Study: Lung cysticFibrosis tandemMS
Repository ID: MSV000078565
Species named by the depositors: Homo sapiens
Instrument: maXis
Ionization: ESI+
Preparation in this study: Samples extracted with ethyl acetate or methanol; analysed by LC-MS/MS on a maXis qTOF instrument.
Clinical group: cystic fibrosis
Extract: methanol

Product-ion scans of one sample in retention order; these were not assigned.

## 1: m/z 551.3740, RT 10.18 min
strong (>30%): 111.973 184.076 216.909 283.281 450.245 481.259 482.271 487.207 504.234 548.886

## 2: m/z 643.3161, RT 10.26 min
strong (>30%): 264.270 283.264 325.663 359.173 622.299 627.487 639.401 640.412 641.414 641.504

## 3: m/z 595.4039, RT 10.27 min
strong (>30%): 132.990 184.074 226.961 425.138 527.290 585.513 592.345 592.384 592.469 593.472

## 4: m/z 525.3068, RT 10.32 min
strong (>30%): 141.094 182.998 254.142 303.187 352.160 361.287 418.196 513.443 522.355 523.273

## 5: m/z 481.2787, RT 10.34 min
strong (>30%): 129.987 207.039 320.175 322.350 341.306 368.328 371.048 411.199 439.286 447.286

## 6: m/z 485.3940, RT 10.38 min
strong (>30%): 268.294 326.286 327.289 336.359 382.364 441.302 483.229 483.263 483.303 483.362

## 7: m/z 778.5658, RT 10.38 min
strong (>30%): 184.073
medium (5-30%): 135.116 146.981 148.988 185.076 577.516 599.490 723.550 775.496 776.498

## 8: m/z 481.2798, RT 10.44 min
strong (>30%): 172.082 326.287
medium (5-30%): 142.131 266.283 268.299 292.304 309.262 467.117 468.347 479.252

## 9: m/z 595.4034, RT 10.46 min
strong (>30%): 149.131 279.979 387.275 509.265 525.285 525.345 530.336 592.472 593.414 593.472

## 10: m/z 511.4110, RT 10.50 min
strong (>30%): 226.954 352.303 354.300 383.157 408.381 464.375 509.383 509.448
medium (5-30%): 254.254 319.318

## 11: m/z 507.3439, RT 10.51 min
strong (>30%): 143.065 227.200 349.233 352.297 406.353 437.238 463.378 464.377 487.345 505.306

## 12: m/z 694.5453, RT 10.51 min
strong (>30%): 145.809 158.966 184.071 271.896 337.221 488.883 514.460 535.026 557.789 567.349

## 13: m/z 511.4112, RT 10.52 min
strong (>30%): 140.106 172.077 294.313 352.301 463.379 464.385 508.334 509.332 509.389 509.450

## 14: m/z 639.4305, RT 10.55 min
strong (>30%): 177.117 197.968 213.199 230.997 368.982 472.193 499.364 570.323 581.548 637.463

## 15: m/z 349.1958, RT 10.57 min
strong (>30%): 174.044 184.073 262.252 347.171
medium (5-30%): 124.999 160.031 316.137 339.013 342.771 346.353

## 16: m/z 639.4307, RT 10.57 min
strong (>30%): 230.102 232.086 236.153 309.252 361.231 371.228 434.293 505.281 569.308 637.257

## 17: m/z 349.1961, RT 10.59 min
strong (>30%): 184.072 262.256 264.263 265.277 347.171
medium (5-30%): 135.113 172.841 184.030 256.262 347.227

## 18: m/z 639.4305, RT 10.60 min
strong (>30%): 199.089 265.958 311.292 451.242 569.315 570.308 581.381 635.655 637.302 637.413

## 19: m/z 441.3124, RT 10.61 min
strong (>30%): 166.089 170.095 175.018 265.961 316.179 371.217 401.236 434.201 438.231 438.292

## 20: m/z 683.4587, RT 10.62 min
strong (>30%): 242.939 265.902 430.928 515.252 613.345 615.353 615.419 659.117 681.081 681.395

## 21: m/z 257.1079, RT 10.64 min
strong (>30%): 167.081 168.085 195.135 199.008 225.135 255.171

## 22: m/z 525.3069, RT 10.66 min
strong (>30%): 133.101 184.085 201.076 345.339 352.104 378.311 398.157 522.361 523.191 523.429

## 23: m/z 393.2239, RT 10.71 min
strong (>30%): 191.098 272.729 279.859 281.095 302.190 327.230 347.290 379.251 391.165 391.212

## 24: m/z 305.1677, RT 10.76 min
strong (>30%): 144.872 160.978 169.162 195.124 231.081 236.891 253.918 275.037 277.034 303.106

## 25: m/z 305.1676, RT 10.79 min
strong (>30%): 139.123 160.970 185.889 222.257 238.120 248.720 275.037 284.025 302.125 303.107

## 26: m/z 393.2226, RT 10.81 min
strong (>30%): 258.961 264.134 308.791 319.201 327.230 336.231 336.655 349.180 391.150 391.183

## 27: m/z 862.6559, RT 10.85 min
strong (>30%): 264.268 265.272 282.276 441.297 442.303 520.505
medium (5-30%): 521.515 538.518 859.543 860.539

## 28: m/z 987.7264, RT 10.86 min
strong (>30%): 441.298 442.297 569.383 570.384
medium (5-30%): 135.005 401.934 447.217 560.505 561.502 577.536

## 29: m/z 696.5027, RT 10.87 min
strong (>30%): 560.501 561.506
medium (5-30%): 147.982 184.075 273.190 311.286 359.219 514.453 562.506 693.471

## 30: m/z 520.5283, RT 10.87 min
strong (>30%): 264.267
medium (5-30%): 265.271 282.278 283.284 490.499 502.501 503.292 503.501 518.230 518.387

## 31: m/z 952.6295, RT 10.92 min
strong (>30%): 884.602 885.609
medium (5-30%): 273.039 417.164 726.529 886.614 887.611 906.584 907.594
weak (<5%): 628.563

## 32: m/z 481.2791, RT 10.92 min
strong (>30%): 441.296
medium (5-30%): 214.121 249.731 265.160 300.702 354.153 442.297 443.310 479.223 479.273

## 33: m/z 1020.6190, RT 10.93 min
strong (>30%): 884.605 885.609
medium (5-30%): 131.980 401.917 417.144 441.307 604.534 884.286 886.610 974.551

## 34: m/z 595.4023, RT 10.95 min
strong (>30%): 184.079 193.006 200.113 210.122 294.204 331.183 525.293
medium (5-30%): 151.047 279.271 481.368

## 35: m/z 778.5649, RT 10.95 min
strong (>30%): 184.073 776.519
medium (5-30%): 95.086 146.980 161.160 185.073 577.514 593.444 593.453 723.483

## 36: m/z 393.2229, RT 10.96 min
strong (>30%): 152.044 155.002 178.112 232.894 317.320 321.302 325.656 327.846 340.873 391.256

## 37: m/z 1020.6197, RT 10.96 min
strong (>30%): 441.296 884.604 885.607
medium (5-30%): 442.302 600.280 601.286 602.277 603.278 604.266 886.622

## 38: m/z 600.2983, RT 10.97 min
strong (>30%): 296.333 301.203 313.268 415.982 458.942 470.893 511.197 556.384 560.502 581.428

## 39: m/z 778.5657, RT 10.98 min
strong (>30%): 184.073 776.516
medium (5-30%): 146.981 354.127 577.525 593.456 594.462 713.484 775.451 776.579

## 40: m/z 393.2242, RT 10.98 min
strong (>30%): 106.947 155.138 213.109 218.136 305.145 309.364 335.309 390.222 390.253 391.214

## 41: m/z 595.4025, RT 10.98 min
strong (>30%): 222.192 268.301 282.950 315.960 333.730 395.154 509.276 525.286 592.467 593.881

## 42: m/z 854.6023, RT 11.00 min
strong (>30%): 184.073 441.300 455.316
medium (5-30%): 185.072 185.104 226.947 315.156 400.311 422.361 852.578

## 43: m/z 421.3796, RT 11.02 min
strong (>30%): 115.983 149.022 150.029 179.069 239.144 265.968 337.115 341.189 419.273 419.748

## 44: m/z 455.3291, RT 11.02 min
strong (>30%): 160.981 187.036 318.938 329.159 353.817 385.149 410.418 421.225 453.227 453.313

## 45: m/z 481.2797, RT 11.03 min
strong (>30%): 441.296 442.298
medium (5-30%): 158.970 185.112 289.202 338.340 412.225 439.358 478.787 479.261

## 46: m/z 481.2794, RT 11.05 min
strong (>30%): 441.299 442.306
medium (5-30%): 236.234 265.281 293.173 300.061 394.277 435.360 437.746 479.282

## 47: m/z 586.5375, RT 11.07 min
strong (>30%): 133.091 226.965 382.321 391.185 449.239 503.167 573.405 584.340 584.443 584.536

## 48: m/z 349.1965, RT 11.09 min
strong (>30%): 184.072 265.961 283.063 287.938 309.217 334.806 347.134 347.167 347.209 347.324

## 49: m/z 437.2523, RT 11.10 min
strong (>30%): 121.031 142.166 149.022 191.093 315.102 370.003 371.160 371.225 372.917 420.368

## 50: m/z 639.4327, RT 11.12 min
strong (>30%): 151.148 188.080 421.205 506.221 532.709 569.308 591.305 629.627 637.395 637.476

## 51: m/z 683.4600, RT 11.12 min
strong (>30%): 135.121 158.966 247.126 326.882 410.857 447.326 620.411 663.420 680.462 681.507

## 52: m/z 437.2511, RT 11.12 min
strong (>30%): 124.974 143.091 144.078 351.105 357.377 370.880 404.227 421.295 434.260 435.230

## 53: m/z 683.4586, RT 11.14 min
strong (>30%): 122.095 202.102 218.913 257.934 272.149 432.914 607.392 613.334 615.348 636.359

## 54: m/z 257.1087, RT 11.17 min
strong (>30%): 129.985 167.076 171.093 175.203 189.082 240.145 241.071 241.927 255.068 255.117

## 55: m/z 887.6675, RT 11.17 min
strong (>30%): 455.311
medium (5-30%): 226.951 264.273 277.134 456.317 457.320 458.294 815.509 884.613 885.607

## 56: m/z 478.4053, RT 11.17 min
strong (>30%): 167.073 192.045 276.164 395.213 413.252 439.124 441.305 458.347 460.302 476.358

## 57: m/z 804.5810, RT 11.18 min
strong (>30%): 184.074 802.536
medium (5-30%): 146.979 242.929 441.291 619.471 620.459 621.484 778.684 800.499

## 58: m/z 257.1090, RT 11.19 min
strong (>30%): 96.098 144.087 163.060 167.092 177.115 187.232 225.144 239.148 240.101 255.199

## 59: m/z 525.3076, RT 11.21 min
strong (>30%): 125.108 158.965 251.117 265.964 276.154 355.229 362.946 455.313 455.730 522.598

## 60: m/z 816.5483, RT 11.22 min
strong (>30%): 146.982 162.943 184.074 226.952 386.286 521.277 637.479 802.527 814.543 814.630

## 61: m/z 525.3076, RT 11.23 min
strong (>30%): 266.267 314.287 323.935 336.177 455.313 457.252 518.330 522.323 522.601 523.618

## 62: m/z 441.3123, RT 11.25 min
strong (>30%): 158.953 166.089 170.116 226.949 399.254 401.255 438.241 439.015 439.229 439.336

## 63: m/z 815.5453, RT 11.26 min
strong (>30%): 184.073 226.951 812.556 813.509
medium (5-30%): 146.980 545.447 620.480 750.502 788.524 813.637

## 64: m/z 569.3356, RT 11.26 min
strong (>30%): 158.962 226.949 362.924 437.167 566.311 566.371 567.324
medium (5-30%): 226.774 294.942 567.376

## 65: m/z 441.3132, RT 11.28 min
strong (>30%): 170.121 273.064 304.972 319.809 372.721 411.224 438.233 439.243 439.347 439.762

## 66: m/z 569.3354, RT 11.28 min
strong (>30%): 158.963 226.951 294.948 303.215 347.142 362.921 430.913 521.644 548.527 567.370

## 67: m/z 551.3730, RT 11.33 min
strong (>30%): 199.090 282.274 287.146 397.688 478.277 481.259 482.267 548.391 549.301 549.363

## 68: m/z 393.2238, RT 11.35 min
strong (>30%): 129.983 151.098 261.120 269.199 269.954 281.142 307.105 322.940 334.206 391.252

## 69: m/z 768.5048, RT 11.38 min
strong (>30%): 146.981 184.072 495.443 517.418 624.502 700.487 701.493 764.526 766.529
medium (5-30%): 226.955

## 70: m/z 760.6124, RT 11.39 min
strong (>30%): 184.073
medium (5-30%): 109.072 164.005 173.082 226.948 253.062 623.497 717.693 756.543 757.550

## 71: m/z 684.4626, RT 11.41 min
strong (>30%): 184.072
medium (5-30%): 172.951 185.073 547.473 617.503 618.514 621.639 661.434 680.518 681.432

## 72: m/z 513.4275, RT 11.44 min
strong (>30%): 172.077 296.326 354.320
medium (5-30%): 140.103 226.949 259.076 298.684 410.400 423.167 470.327

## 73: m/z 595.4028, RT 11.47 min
strong (>30%): 135.116 221.159 253.066 256.964 266.283 346.272 396.183 525.287 592.504 593.496

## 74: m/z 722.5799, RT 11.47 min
strong (>30%): 146.980 521.458 543.436
medium (5-30%): 184.071 237.225 413.206 522.461 541.479 544.443 700.481

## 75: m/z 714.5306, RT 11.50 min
strong (>30%): 146.981 184.073 517.422 521.451 573.481 641.420 700.492 701.488 704.516 711.435

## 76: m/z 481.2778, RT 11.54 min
strong (>30%): 149.021 202.108 209.044 256.754 441.301 478.227 478.275 479.202 479.256 479.288

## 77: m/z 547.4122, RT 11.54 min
strong (>30%): 354.318 377.137 481.261
medium (5-30%): 116.052 295.345 300.124 357.310 444.388 545.313 545.414

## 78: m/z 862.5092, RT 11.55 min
strong (>30%): 146.982 543.440 723.561 726.506 859.540 860.542
medium (5-30%): 667.428 722.549 727.505 795.493

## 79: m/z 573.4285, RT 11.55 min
strong (>30%): 113.096 184.980 206.063 322.351 346.348 380.338 397.337 470.397 471.401 570.323

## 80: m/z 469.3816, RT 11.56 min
strong (>30%): 129.994 195.068 226.950 241.982 265.958 266.961 273.209 396.345 466.441 467.397

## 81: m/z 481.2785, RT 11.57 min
strong (>30%): 209.039 219.122 232.129 303.129 315.168 413.272 441.295 478.773 479.262 479.331

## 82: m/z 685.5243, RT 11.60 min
strong (>30%): 617.507 683.431
medium (5-30%): 184.070 347.223 618.517 619.516 678.515 681.509 682.432
weak (<5%): 361.783

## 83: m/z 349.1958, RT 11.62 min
strong (>30%): 187.131 233.088 235.121 255.881 281.900 299.359 300.103 306.248 341.064 347.165

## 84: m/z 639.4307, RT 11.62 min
strong (>30%): 158.960 229.997 283.265 284.267 521.414 528.786 553.302 561.380 568.293 624.551

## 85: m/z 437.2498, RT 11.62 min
strong (>30%): 190.101 217.104 311.865 328.932 336.217 338.128 397.324 413.050 433.763 435.208

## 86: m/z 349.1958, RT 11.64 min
strong (>30%): 124.999 143.034 262.256 273.980 314.364 345.691 346.409 347.124 347.165
medium (5-30%): 162.933

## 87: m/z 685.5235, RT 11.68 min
strong (>30%): 617.510 683.434
medium (5-30%): 184.071 185.079 563.248 618.516 619.517 683.581 685.533
weak (<5%): 537.966

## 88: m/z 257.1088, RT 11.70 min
strong (>30%): 120.985 167.088 174.094 184.109 189.863 190.123 215.161 239.147 255.127 255.181

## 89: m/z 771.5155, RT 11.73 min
strong (>30%): 146.984 184.071 226.953 496.438 700.487 701.480 750.499 768.467 769.482
medium (5-30%): 767.994

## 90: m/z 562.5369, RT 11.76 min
strong (>30%): 211.018 226.946 264.267 279.030 362.931 515.306 529.320 559.451 560.322 560.832

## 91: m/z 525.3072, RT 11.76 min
strong (>30%): 184.890 232.132 455.288 522.299 522.597 522.727 523.251 523.286 523.400 523.589

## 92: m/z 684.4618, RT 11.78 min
strong (>30%): 184.071 257.101 613.332 617.508 618.510 682.520 682.642
medium (5-30%): 124.996 315.186 681.423

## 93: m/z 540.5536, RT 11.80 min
strong (>30%): 256.264 266.285 284.293 522.522 523.528
medium (5-30%): 302.304 380.331 458.943 504.505 537.268

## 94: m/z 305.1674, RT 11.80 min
strong (>30%): 115.053 176.057 195.126 245.165 248.124 257.002 278.765 303.108 303.139 303.178

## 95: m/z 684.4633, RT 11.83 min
strong (>30%): 129.992 184.071 186.079 412.318 547.295 613.240 617.506 618.511 619.520
medium (5-30%): 217.162

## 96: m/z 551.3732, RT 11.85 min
strong (>30%): 125.099 147.122 238.252 416.806 464.134 481.023 481.259 530.491 549.300 549.342

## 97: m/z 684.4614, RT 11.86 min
strong (>30%): 184.074 295.143 544.505 603.026 604.424 613.332 614.343 617.510 619.523 648.405

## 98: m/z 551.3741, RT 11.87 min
strong (>30%): 112.049 205.194 209.137 268.299 269.271 285.304 481.261 515.316 532.505 549.346

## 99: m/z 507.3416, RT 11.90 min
strong (>30%): 437.235 441.289 505.337
medium (5-30%): 123.119 142.057 270.134 441.751 486.475 496.821 503.315

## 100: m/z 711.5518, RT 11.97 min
strong (>30%): 643.526 667.240 668.237 669.237 670.239 708.263 709.274
medium (5-30%): 644.529 651.204 653.206
